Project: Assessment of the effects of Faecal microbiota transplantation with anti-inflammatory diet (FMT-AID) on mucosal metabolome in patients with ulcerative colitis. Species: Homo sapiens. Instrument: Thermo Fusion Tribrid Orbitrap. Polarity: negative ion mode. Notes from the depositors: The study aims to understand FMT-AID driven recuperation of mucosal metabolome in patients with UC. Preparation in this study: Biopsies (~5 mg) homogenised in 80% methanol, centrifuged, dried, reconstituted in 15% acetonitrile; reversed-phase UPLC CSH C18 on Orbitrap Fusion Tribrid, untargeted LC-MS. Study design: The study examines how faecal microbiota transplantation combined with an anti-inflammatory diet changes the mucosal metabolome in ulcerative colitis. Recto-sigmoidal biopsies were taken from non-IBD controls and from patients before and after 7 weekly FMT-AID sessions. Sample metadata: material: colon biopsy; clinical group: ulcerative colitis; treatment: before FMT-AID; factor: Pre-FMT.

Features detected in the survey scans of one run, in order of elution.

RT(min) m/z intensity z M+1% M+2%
6.18 166.9243 2.0e4 - - -
6.18 222.9500 1.0e4 - - -
6.18 582.8809 1.0e4 - - -
6.18 248.0777 1.0e4 - - -
6.18 368.8898 9.4e3 - - -
6.18 320.8865 8.2e3 - - -
6.18 162.9823 7.2e3 - - -
6.18 184.9856 7.1e3 - - -
6.18 196.9218 7.1e3 - - -
6.18 385.8677 6.8e3 - - -
6.18 486.2208 6.0e3 - - -
6.18 117.9247 5.7e3 - - -
6.21 174.0020 3.6e4 - - -
6.21 460.1075 1.6e4 - - -
6.21 387.2251 1.4e4 - - -
6.21 139.0035 1.2e4 - - -
6.21 113.0606 8.0e3 - - -
6.21 678.3587 7.2e3 - - -
6.21 280.1040 6.4e3 - - -
6.21 91.0991 6.0e3 - - -
6.24 169.0142 2.5e4 - - -
6.24 518.2834 2.2e4 - - -
6.24 219.9516 1.7e4 - - -
6.24 121.9439 1.0e4 - - -
6.24 265.8511 7.3e3 - - -
6.24 219.9313 6.7e3 - - -
6.24 103.9200 6.7e3 - - -
6.26 206.9727 4.6e4 - - -
6.26 91.0129 4.4e4 - - -
6.26 178.0509 3.6e4 - - -
6.26 104.9537 2.2e4 - - -
6.26 127.0763 1.3e4 - - -
6.26 259.9339 1.2e4 - - -
6.26 576.8640 1.1e4 - - -
6.26 651.3114 9.3e3 - - -
6.26 168.0666 5.8e3 - - -
6.26 225.0170 5.5e3 - - -
6.29 178.9490 2.9e4 - - -
6.29 119.9468 2.6e4 - - -
6.29 124.0403 2.4e4 - - -
6.29 140.0352 1.6e4 - - -
6.29 450.0803 1.4e4 - - -
6.29 201.0769 1.4e4 - - -
6.29 410.0473 8.4e3 - - -
6.29 316.8876 6.7e3 - - -
6.29 244.9480 5.8e3 - - -
6.29 305.9177 5.3e3 - - -
6.32 126.0018 7.0e4 - - -
6.32 128.9594 2.2e4 - - -
6.32 315.0967 1.9e4 - - -
6.32 421.8837 1.0e4 - - -
6.32 233.1031 9.2e3 - - -
6.32 254.9171 8.9e3 - - -
6.32 174.9515 8.1e3 - - -
6.32 136.8916 7.9e3 - - -
6.32 135.9019 7.8e3 - - -
6.32 192.9934 6.9e3 - - -
6.32 205.0871 6.9e3 - - -
6.32 168.9810 6.2e3 - - -
6.32 458.8619 6.0e3 - - -
6.32 201.9062 5.9e3 - - -
6.35 203.0925 3.1e4 - - -
6.35 237.9792 2.7e4 - - -
6.35 252.0879 2.4e4 - - -
6.35 414.2137 1.6e4 - - -
6.35 279.8568 6.6e3 - - -
6.35 433.8717 5.9e3 - - -
6.35 177.9031 5.6e3 - - -
6.35 436.8774 5.1e3 - - -
6.38 606.0748 6.1e4 - - -
6.38 544.2739 3.0e4 - - -
6.38 129.9362 2.5e4 - - -
6.38 136.0403 1.7e4 - - -
6.38 854.3911 1.4e4 - - -
6.38 175.0612 1.3e4 - - -
6.38 192.0303 1.3e4 - - -
6.38 112.0039 8.6e3 - - -
6.38 102.9486 7.7e3 - - -
6.38 100.9258 7.1e3 - - -
6.38 314.2087 6.7e3 - - -
6.38 673.0931 5.7e3 - - -
6.41 90.9947 3.7e4 - - -
6.41 580.2563 3.3e4 1 28 -
6.41 176.9603 1.6e4 - - -
6.41 242.0671 1.4e4 - - -
6.41 627.1225 8.7e3 - - -
6.41 260.9023 7.4e3 - - -
6.41 176.0353 6.5e3 - - -
6.44 112.9988 2.2e4 - - -
6.44 211.9181 1.1e4 - - -
6.44 89.0152 1.1e4 - - -
6.44 223.0460 9.4e3 - - -
6.44 211.0442 9.0e3 - - -
6.44 208.9346 8.2e3 - - -
6.44 343.1989 6.1e3 - - -
6.47 601.2957 4.2e4 1 29 -
6.47 372.9016 3.5e4 - - -
6.47 265.0080 1.4e4 - - -
6.47 162.0488 1.3e4 - - -
6.47 189.1133 1.3e4 - - -
6.47 149.0454 1.1e4 - - -
6.47 222.9502 9.7e3 - - -
6.47 289.9344 9.1e3 - - -
6.47 174.9605 8.3e3 - - -
6.47 170.0822 7.7e3 - - -
6.50 175.9594 4.2e4 - - -
6.50 177.9570 1.8e4 - - -
6.50 148.0403 1.6e4 - - -
6.50 300.9023 1.4e4 - - -
6.50 193.9519 1.3e4 - - -
6.50 342.1673 1.2e4 - - -
6.50 311.9346 7.4e3 - - -
6.50 203.0866 6.8e3 - - -
6.50 351.9049 6.4e3 - - -
6.50 163.8973 6.3e3 - - -
6.50 520.9106 5.4e3 - - -
6.53 91.0130 4.8e4 - - -
6.53 90.9935 2.9e4 - - -
6.53 607.0784 1.2e4 - - -
6.53 872.4860 1.1e4 - - -
6.53 342.0598 1.1e4 - - -
6.53 379.0506 1.1e4 - - -
6.53 697.3921 9.6e3 - - -
6.53 174.9814 6.7e3 - - -
6.53 108.0453 6.0e3 - - -
6.56 210.0408 8.9e4 - - -
6.56 227.0133 2.7e4 - - -
6.56 440.8891 2.5e4 - - -
6.56 228.9603 2.4e4 - - -
6.56 358.0830 1.7e4 - - -
6.56 508.8766 1.6e4 - - -
6.56 489.5715 1.2e4 - - -
6.56 248.0178 1.2e4 - - -
6.56 243.1716 1.2e4 - - -
6.56 176.9521 9.6e3 - - -
6.56 344.0405 7.1e3 - - -
6.56 121.0657 5.9e3 - - -
6.59 896.4746 5.2e4 1 50 -
6.59 421.0131 4.0e4 - - -
6.59 438.0033 3.3e4 - - -
6.59 330.2037 2.0e4 - - -
6.59 410.9844 1.2e4 - - -
6.59 241.1195 1.0e4 - - -
6.59 196.0615 8.2e3 - - -
6.59 114.0559 7.9e3 - - -
6.59 200.0565 7.2e3 - - -
6.59 177.9030 7.2e3 - - -
6.59 310.9370 6.1e3 - - -
6.59 155.0713 6.1e3 - - -
6.62 312.1567 3.9e4 - - -
6.62 138.9801 7.8e3 - - -
6.62 377.0328 6.5e3 - - -
6.62 90.9081 6.1e3 - - -
6.65 758.8698 1.6e4 2 90 -
6.65 394.8913 9.1e3 - - -
6.65 194.0161 9.0e3 - - -
6.65 200.9863 5.3e3 - - -
6.68 650.7916 5.5e4 2 49 -
6.68 161.0818 2.5e4 - - -
6.68 181.0335 1.7e4 - - -
6.68 132.8677 1.3e4 - - -
6.68 406.0314 1.1e4 - - -
6.68 444.2466 9.1e3 - - -
6.71 300.1931 3.5e4 - - -
6.71 165.0239 3.3e4 - - -
6.71 324.0040 2.6e4 - - -
6.71 194.0406 1.4e4 - - -
6.71 150.9828 1.1e4 - - -
6.71 388.9509 8.8e3 - - -
6.71 197.0222 7.3e3 - - -
6.71 267.0724 6.8e3 - - -
6.71 132.0746 6.4e3 - - -
6.71 233.1032 6.0e3 - - -
6.74 188.0928 6.3e4 - - -
6.74 327.0724 2.6e4 - - -
6.74 261.1246 2.0e4 - - -
6.74 456.2467 1.8e4 - - -
6.74 417.2358 1.8e4 - - -
6.74 194.0508 1.3e4 - - -
6.74 398.0084 8.9e3 - - -
6.74 91.2349 8.2e3 - - -
6.74 246.9366 8.2e3 - - -
6.74 90.7730 7.6e3 - - -
6.77 181.0482 3.9e4 - - -
6.77 338.9685 3.2e4 - - -
6.77 376.1515 2.4e4 - - -
6.77 437.2043 2.3e4 - - -
6.77 332.1254 2.0e4 - - -
6.77 293.9713 1.6e4 - - -
6.77 243.0188 1.3e4 - - -
6.77 249.0358 1.1e4 - - -
6.77 194.0753 1.1e4 - - -
6.77 146.9829 9.3e3 - - -
6.77 306.0597 9.0e3 - - -
6.77 362.1754 8.7e3 - - -
6.77 232.9446 8.3e3 - - -
6.77 566.0516 7.9e3 - - -
6.77 156.8947 6.6e3 - - -
6.77 330.8994 5.8e3 - - -
6.80 90.9944 4.0e4 - - -
